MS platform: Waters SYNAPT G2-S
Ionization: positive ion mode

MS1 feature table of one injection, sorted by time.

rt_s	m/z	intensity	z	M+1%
1498	1088.410	1.2e3	-	-
1498	210.991	1.1e3	-	-
1500	876.659	1.2e3	-	-
1500	769.296	1.3e3	-	-
1502	658.508	2.4e3	1	34
1505	614.482	1.7e3	1	44
1507	161.060	3.4e3	1	12
1509	570.456	1.8e3	1	23
1511	851.361	1.6e3	1	35
1511	832.633	1.2e3	1	45
1511	831.267	1.2e3	-	-
1512	526.430	1.8e3	1	31
1514	482.404	1.7e3	1	33
1517	791.396	2.5e3	-	-
1517	421.352	1.3e3	1	26
1517	416.159	1.3e3	-	-
1517	612.316	1.1e3	-	-
1517	210.991	1.3e3	-	-
1517	377.325	1.2e3	1	30
1517	910.330	1.2e3	-	-
1519	1088.411	1.2e3	-	-
1519	1087.408	1.1e3	-	-
1521	830.266	1.8e3	-	-
1521	967.476	1.2e3	-	-
1522	538.251	1.2e3	-	-
1523	868.302	1.6e3	-	-
1525	584.303	1.4e3	1	54
1525	909.327	1.4e3	-	-
1525	1087.410	1.3e3	-	-
1529	810.335	1.7e3	-	-
1529	842.576	1.6e3	1	57
1529	1158.266	1.5e3	2	114
1530	1158.518	1.5e3	2	71
1535	334.337	1.7e4	1	7
1536	332.331	7.9e5	1	23
1536	240.268	1.4e4	1	16
1539	360.362	4.0e4	1	21
1542	270.279	1.3e3	1	17
1545	831.265	1.2e3	-	-
1545	651.182	1.3e3	-	-
